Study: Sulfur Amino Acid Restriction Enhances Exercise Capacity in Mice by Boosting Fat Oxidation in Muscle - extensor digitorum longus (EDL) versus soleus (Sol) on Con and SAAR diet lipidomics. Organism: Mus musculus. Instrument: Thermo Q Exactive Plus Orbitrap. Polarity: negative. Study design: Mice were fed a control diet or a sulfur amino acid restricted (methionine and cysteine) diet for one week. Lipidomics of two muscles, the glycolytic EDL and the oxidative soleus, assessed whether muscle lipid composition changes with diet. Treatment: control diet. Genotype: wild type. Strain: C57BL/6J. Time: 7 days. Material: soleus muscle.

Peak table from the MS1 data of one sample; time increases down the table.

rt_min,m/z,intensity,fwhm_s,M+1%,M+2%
6.69,383.208,2.9e5,64,-,-
6.69,538.252,2.4e5,62,-,-
6.69,328.221,2.3e5,41,-,-
6.69,825.412,2.3e5,34,-,-
6.69,633.350,2.2e5,60,-,-
6.69,816.388,2.2e5,17,-,-
6.69,753.354,2.2e5,27,-,-
6.69,795.439,2.0e5,27,-,-
6.69,739.412,1.8e5,18,-,-
6.69,487.292,1.7e5,39,-,-
6.69,675.361,1.7e5,29,-,-
6.69,847.409,1.6e5,10,-,-
6.71,753.392,9.2e5,32,43,-
6.71,665.339,6.8e5,46,38,-
6.71,519.282,5.9e5,40,29,-
6.71,453.190,5.9e5,11,-,-
6.71,267.160,5.3e5,56,-,-
6.71,575.308,4.9e5,46,34,-
6.71,381.229,4.9e5,31,-,-
6.71,789.368,4.4e5,25,50,-
6.71,649.345,4.2e5,46,-,-
6.71,811.434,3.8e5,35,37,-
6.71,591.339,3.7e5,38,-,-
6.71,471.260,3.7e5,60,-,-
6.71,363.182,3.5e5,57,-,-
6.71,457.281,3.5e5,56,-,-
6.71,737.360,3.4e5,47,48,-
6.71,441.250,3.1e5,43,-,-
6.71,499.292,3.0e5,47,-,-
6.71,601.321,3.0e5,26,-,-
6.71,809.418,2.7e5,54,-,-
6.71,811.396,2.6e5,22,-,-
6.71,471.297,2.6e5,45,-,-
6.71,483.297,2.6e5,49,-,-
6.71,405.182,2.6e5,7,-,-
6.71,573.328,2.4e5,53,-,-
6.71,479.286,2.4e5,18,-,-
6.71,863.403,2.3e5,22,-,-
6.71,885.471,2.3e5,18,-,-
6.71,401.255,2.3e5,64,-,-
6.71,665.375,2.2e5,46,-,-
6.71,726.358,1.9e5,32,-,-
6.71,652.322,1.9e5,27,-,-
6.71,779.408,1.8e5,39,-,-
6.71,515.248,1.8e5,8,-,-
6.71,535.311,1.7e5,45,-,-
6.71,869.438,1.7e5,17,-,-
6.71,439.235,1.7e5,24,-,-
6.71,467.265,1.6e5,31,-,-
6.71,959.510,1.6e5,8,-,-
6.71,777.392,1.5e5,39,-,-
6.74,657.290,8.9e5,33,-,-
6.74,311.187,5.7e5,36,-,-
6.74,737.397,4.4e5,42,44,-
6.74,367.213,4.2e5,64,-,-
6.74,309.135,3.8e5,11,-,-
6.74,265.144,2.9e5,28,-,-
6.74,742.351,2.7e5,45,-,-
6.74,631.334,2.3e5,64,-,-
6.74,571.312,2.0e5,39,-,-
6.74,349.166,1.6e5,25,-,-
6.74,475.292,1.5e5,20,-,-
6.76,599.248,8.4e5,13,32,29
6.76,626.268,4.3e5,13,-,-
6.76,225.025,3.3e5,13,-,-
6.76,224.166,2.6e5,10,-,-
6.76,795.402,2.5e5,43,-,-
6.76,719.386,2.1e5,53,-,-
6.78,345.148,8.7e5,11,19,34
6.78,239.060,7.3e5,15,-,-
6.78,323.187,7.0e5,20,24,-
6.78,329.140,5.1e5,10,-,-
6.78,365.197,4.8e5,66,-,-
6.78,287.223,4.5e5,24,-,-
6.78,219.176,4.3e5,14,-,-
6.78,391.213,1.5e5,59,-,-
6.78,447.225,1.4e5,7,-,-
6.78,587.343,1.2e5,7,-,-
6.81,229.181,8.6e5,15,-,-
6.81,301.202,7.1e5,29,-,-
6.81,684.310,5.0e5,18,31,-
6.81,224.028,4.2e5,14,-,-
6.81,349.130,3.9e5,10,-,-
6.81,427.271,3.6e5,49,-,-
6.81,237.150,3.5e5,57,-,-
6.81,469.365,2.6e5,7,-,-
6.81,469.281,2.4e5,46,-,-
6.81,659.288,2.3e5,13,-,-
6.81,645.349,1.8e5,45,-,-
6.81,575.344,1.6e5,17,-,-
6.81,305.140,1.5e5,32,-,-
6.81,511.291,1.5e5,36,-,-
6.83,311.150,8.7e5,25,15,-
6.83,385.260,5.1e5,47,-,-
6.83,369.229,4.6e5,43,-,-
6.83,517.302,3.4e5,49,-,-
6.83,265.108,2.8e5,10,-,-
6.83,883.455,2.6e5,28,45,-
6.83,513.307,2.4e5,49,-,-
6.83,415.271,2.3e5,46,-,-
6.83,453.286,2.2e5,48,-,-
6.83,957.492,2.1e5,17,-,-
6.83,379.214,1.8e5,41,-,-
6.83,771.359,1.7e5,35,-,-
6.83,271.171,1.7e5,7,-,-
6.83,531.317,1.7e5,42,-,-
6.83,481.281,1.2e5,56,-,-
6.85,375.182,7.4e5,15,22,-
6.85,470.013,1.9e5,8,-,-
6.85,482.049,1.6e5,6,-,-
6.85,472.010,1.4e5,6,-,-
6.85,341.140,1.4e5,10,-,-
6.88,325.202,7.5e5,61,19,-
6.88,315.218,7.4e5,15,20,-
6.88,277.145,5.7e5,17,-,-
6.88,233.118,3.3e5,11,-,-
6.88,322.239,3.2e5,7,-,-
6.88,721.365,3.1e5,66,-,-
6.88,719.349,2.9e5,45,44,-
6.88,485.313,2.6e5,48,-,-
6.88,497.313,2.4e5,53,-,-
6.88,333.171,2.2e5,52,-,-
6.88,443.302,2.2e5,61,-,-
6.88,279.124,1.8e5,21,-,-
6.88,555.317,1.7e5,32,-,-
6.88,405.251,1.7e5,10,-,-
6.88,867.461,1.7e5,20,-,-
6.88,373.260,1.6e5,28,-,-
6.88,445.282,1.6e5,22,-,-
6.88,319.155,1.5e5,32,-,-
6.88,242.148,1.3e5,11,-,-
6.88,368.253,1.2e5,22,-,-
6.90,353.234,7.9e5,21,23,-
6.90,223.171,6.5e5,11,-,-
6.90,221.119,6.4e5,10,-,-
6.90,315.197,5.7e5,10,-,-
6.90,383.244,4.7e5,63,-,-
6.90,231.176,3.7e5,8,-,-
6.90,439.271,3.5e5,31,-,-
6.90,520.028,2.4e5,8,-,-
6.90,522.025,2.2e5,7,-,-
6.90,500.023,1.9e5,7,-,-
6.90,527.323,1.9e5,48,-,-
6.90,291.124,1.5e5,8,-,-
6.90,541.302,1.5e5,38,-,-
6.92,247.171,4.7e5,27,-,-
6.92,315.161,4.1e5,34,-,-
6.92,361.166,3.1e5,38,-,-
6.92,365.234,2.5e5,64,-,-
6.92,261.150,2.5e5,38,-,-
6.92,555.354,1.5e5,50,-,-
6.92,775.373,1.3e5,11,-,-
6.92,301.145,1.2e5,8,-,-
6.95,335.187,5.7e5,31,19,-
6.95,251.129,5.2e5,35,-,-
6.95,247.134,3.9e5,11,-,-
6.95,363.146,2.1e5,7,-,-
6.95,422.328,1.5e5,6,-,-
6.95,355.192,1.5e5,8,-,-
6.95,585.248,1.3e5,7,-,-
6.97,367.249,5.3e5,32,-,-
6.97,321.171,3.5e5,54,-,-
6.99,347.187,7.4e5,56,23,-
6.99,239.165,5.0e5,32,-,-
7.02,399.275,5.0e5,41,-,-
7.02,508.028,1.1e5,7,-,-
7.04,321.132,5.1e5,8,-,-
7.04,307.192,3.8e5,75,-,-
7.04,454.018,1.8e5,18,-,-
7.04,495.259,1.3e5,8,-,-
7.06,441.286,5.0e5,29,28,-
7.06,425.291,3.6e5,61,30,-
7.06,456.015,1.8e5,13,-,-
7.06,278.184,1.5e5,17,-,-
7.06,543.354,1.3e5,54,-,-
7.06,384.248,1.1e5,28,-,-
7.09,395.208,3.2e5,13,-,-
7.09,535.343,2.3e5,52,-,-
7.09,361.179,1.2e5,7,-,-
7.11,339.145,1.6e5,32,-,-
7.11,495.297,1.3e5,39,-,-
7.11,569.370,1.1e5,61,-,-
7.13,401.302,9.2e5,11,21,-
7.13,243.197,8.2e5,18,19,-
7.13,500.058,7.4e5,13,30,-
7.13,261.113,3.8e5,10,-,-
7.13,389.161,2.8e5,11,-,-
7.13,331.249,2.7e5,17,-,-
7.13,287.129,2.5e5,10,-,-
7.13,283.138,2.4e5,17,-,-
7.13,329.153,2.4e5,17,-,-
7.13,428.301,2.2e5,7,-,-
7.13,556.075,2.1e5,11,-,-
7.13,343.155,1.9e5,14,-,-
7.13,467.302,1.8e5,57,-,-
7.13,343.260,1.6e5,11,-,-
7.13,558.072,1.3e5,6,-,-
7.13,437.291,1.3e5,70,-,-
7.13,689.376,1.2e5,20,-,-
7.13,609.347,1.1e5,11,-,-
7.16,355.249,9.1e5,11,25,-
7.16,235.170,7.6e5,10,-,-
7.16,417.226,6.1e5,13,27,-
7.16,207.103,5.5e5,15,-,-
7.16,397.260,4.6e5,47,27,-
7.16,235.134,4.2e5,28,-,-
7.16,431.221,3.4e5,7,-,-
7.16,411.276,2.9e5,45,-,-
7.16,309.154,2.8e5,10,-,-
7.16,671.454,2.7e5,6,-,-
7.16,211.053,2.7e5,10,-,-
7.16,629.408,2.5e5,7,-,-
7.16,429.286,2.3e5,46,-,-
7.16,254.119,2.0e5,8,-,-
7.16,423.276,1.9e5,45,-,-
7.16,347.151,1.6e5,14,-,-
7.16,541.338,1.5e5,50,-,-
7.16,300.254,1.1e5,13,-,-
7.16,340.221,1.1e5,20,-,-
7.16,722.368,1.0e5,21,-,-
7.16,557.370,1.0e5,66,-,-
7.18,291.161,9.2e5,14,17,-
7.18,337.202,7.1e5,15,20,-
7.18,220.147,6.4e5,15,-,-
7.18,501.270,4.4e5,10,-,-
7.18,207.175,2.8e5,7,-,-
7.18,457.200,2.7e5,8,-,-
7.18,201.150,1.9e5,31,-,-
7.18,387.276,1.8e5,35,-,-
7.18,511.328,1.7e5,46,-,-
7.18,494.069,1.7e5,10,-,-
7.18,477.226,1.3e5,6,-,-
7.18,437.255,1.3e5,38,-,-
7.18,713.317,1.3e5,8,-,-
7.20,319.192,6.0e5,18,24,-
7.20,281.140,4.1e5,13,-,-
7.20,455.302,3.6e5,43,28,-
7.20,381.265,2.9e5,101,-,-
7.20,591.427,2.9e5,7,-,-
7.20,457.318,2.6e5,52,-,-
7.20,367.177,2.5e5,13,-,-
7.20,317.176,2.5e5,73,-,-
7.20,515.323,1.6e5,56,-,-
7.20,495.333,1.6e5,61,-,-
7.20,529.338,1.2e5,49,-,-
7.20,487.328,1.2e5,40,-,-
7.20,254.148,1.1e5,7,-,-
7.23,309.207,8.3e5,25,20,-
7.23,249.186,7.4e5,15,-,-
7.23,329.234,6.9e5,38,20,-
7.23,289.145,4.0e5,28,-,-
7.23,469.317,3.0e5,46,-,-
7.23,263.129,2.7e5,25,-,-
7.23,499.328,2.7e5,46,-,-
7.23,347.244,2.5e5,18,-,-
7.23,379.202,2.2e5,7,-,-
7.23,409.260,1.8e5,42,-,-
7.23,445.200,1.7e5,10,-,-
7.23,361.203,1.6e5,22,-,-
7.23,239.075,1.5e5,7,-,-
7.23,379.156,1.4e5,11,-,-
7.23,400.279,1.3e5,29,-,-
7.25,475.261,1.2e5,7,-,-
7.25,631.369,1.1e5,14,-,-
7.27,451.307,1.2e5,82,-,-
7.30,496.046,2.5e5,21,-,-
7.30,369.183,2.0e5,36,-,-
7.30,467.244,1.9e5,10,-,-
7.30,257.095,1.1e5,10,-,-
7.32,369.265,8.1e5,22,24,-
7.32,363.114,7.2e5,8,19,67
7.32,329.270,3.1e5,13,-,-
7.32,494.049,2.9e5,17,-,-
7.32,525.344,1.6e5,61,-,-
7.32,401.291,1.3e5,28,-,-
7.32,275.202,1.2e5,13,-,-
7.34,343.249,6.7e5,22,26,-
7.34,454.317,3.2e5,8,-,-
7.34,701.333,2.2e5,11,50,-
7.34,235.098,1.6e5,29,-,-
7.34,617.355,1.5e5,41,-,-
7.34,323.169,1.5e5,20,-,-
7.34,373.214,1.3e5,21,-,-
7.37,427.307,4.1e5,39,29,-
7.37,343.192,3.0e5,11,-,-
7.37,379.109,2.7e5,8,-,-
7.37,529.305,2.5e5,11,-,-
7.37,381.106,2.1e5,8,-,-
7.37,450.359,1.9e5,8,-,-
7.37,221.118,1.2e5,18,-,-
7.37,350.242,1.0e5,17,-,-
7.39,279.164,9.2e5,24,15,-
7.39,345.207,6.8e5,11,21,-
7.39,357.265,6.1e5,13,22,-
7.39,305.176,2.9e5,28,-,-
7.39,485.279,2.9e5,13,-,-
7.39,403.153,2.8e5,8,-,-
7.39,481.317,2.2e5,46,-,-
7.39,489.250,1.7e5,14,-,-
7.39,419.243,1.7e5,21,-,-
7.39,407.244,1.3e5,27,-,-
7.39,495.216,1.2e5,8,-,-
7.39,463.255,1.1e5,11,-,-
7.39,219.139,1.0e5,24,-,-
7.41,413.291,6.9e5,20,27,-
7.41,397.227,5.9e5,13,20,-
7.41,343.213,4.9e5,77,21,-
7.41,441.252,3.7e5,13,26,-
7.41,299.027,2.9e5,10,-,-
7.41,327.161,1.9e5,17,-,-
7.41,245.095,1.9e5,11,-,-
7.41,527.359,1.9e5,52,-,-
7.41,359.048,1.8e5,7,-,-
7.41,370.296,1.7e5,7,-,-
7.41,539.359,1.6e5,64,-,-
7.41,498.080,1.4e5,15,-,-
7.41,500.078,1.4e5,15,-,-
7.41,503.229,1.2e5,14,-,-
7.41,343.285,1.0e5,14,-,-
7.41,479.301,1.0e5,36,-,-
7.41,369.127,1.0e5,11,-,-
7.41,335.417,1.0e5,8,-,-
7.43,297.047,8.9e5,7,-,-
7.43,430.317,4.4e5,10,30,-
7.43,513.343,3.0e5,42,27,-
7.43,393.172,2.6e5,20,-,-
7.43,492.033,2.3e5,14,-,-
7.43,494.030,2.1e5,14,-,-
7.43,314.078,1.9e5,8,-,-
7.43,485.349,1.9e5,59,-,-
7.43,386.328,1.7e5,8,-,-
7.43,234.126,1.7e5,8,-,-
7.43,583.385,1.1e5,68,-,-
7.43,396.146,1.1e5,10,-,-
7.43,326.307,1.1e5,7,-,-
7.43,299.044,1.1e5,6,-,-
7.43,537.342,1.0e5,15,-,-
7.46,251.129,4.9e5,13,16,-
7.46,315.075,1.7e5,8,-,-
7.46,415.307,1.6e5,24,-,-
7.46,298.046,1.6e5,8,-,-
7.46,407.280,1.4e5,29,-,-
7.46,401.231,1.4e5,14,-,-
7.46,287.202,1.0e5,15,-,-
7.48,409.296,4.7e5,24,26,-
7.48,441.322,3.9e5,49,-,-
7.48,459.231,2.9e5,17,34,-
7.48,498.343,2.0e5,7,-,-
7.48,391.286,1.4e5,15,-,-
7.48,509.348,1.4e5,64,-,-
7.48,433.236,1.2e5,8,-,-
7.48,310.993,1.1e5,13,-,-
7.48,501.344,9.9e4,38,-,-
7.50,329.176,7.0e5,17,21,-
7.50,232.111,4.1e5,8,-,-
7.50,273.150,2.7e5,11,-,-
7.50,761.393,2.5e5,11,49,-
7.50,423.312,2.0e5,50,-,-
7.50,464.183,1.1e5,7,-,-
7.53,233.119,3.1e5,13,-,-
7.53,341.212,2.7e5,11,-,-
7.53,343.155,2.0e5,13,-,-
7.53,232.098,1.6e5,10,-,-
7.53,283.171,1.5e5,11,-,-
7.53,465.322,1.4e5,63,-,-
7.55,223.134,6.4e5,13,18,-
7.55,215.165,4.9e5,17,-,-
7.55,483.333,4.7e5,24,28,-
7.55,451.270,1.4e5,17,-,-
7.55,223.840,1.1e5,50,-,-
7.57,277.217,8.0e5,10,21,-
7.57,343.228,7.7e5,10,25,-
7.57,231.139,6.8e5,10,18,-
7.57,301.218,6.2e5,10,24,-
7.57,439.307,3.4e5,47,-,-
7.57,504.334,2.3e5,8,39,-
7.57,446.276,1.6e5,14,-,-
7.57,444.406,1.6e5,6,-,-
7.57,403.225,1.5e5,13,-,-
7.57,313.174,1.5e5,15,-,-
7.57,429.322,1.3e5,43,-,-
7.57,419.257,1.3e5,8,-,-
7.57,442.327,1.3e5,41,-,-
7.57,459.289,1.1e5,10,-,-
7.57,203.108,1.0e5,8,-,-
7.57,255.176,1.0e5,8,-,-
7.60,433.141,7.6e5,27,29,-
7.60,297.127,5.1e5,8,19,33
7.60,475.262,2.9e5,11,46,-
7.60,467.338,2.9e5,61,31,-
7.60,474.343,2.9e5,8,26,-
7.60,453.322,2.5e5,52,31,-
7.60,480.333,2.2e5,10,40,-
7.60,287.165,2.1e5,31,-,-
7.60,337.185,1.8e5,11,-,-
7.60,363.218,1.6e5,59,-,-
7.60,337.135,1.4e5,7,-,-
7.60,319.155,1.2e5,17,-,-
7.60,465.181,1.2e5,17,-,-
7.60,503.316,1.0e5,14,-,-
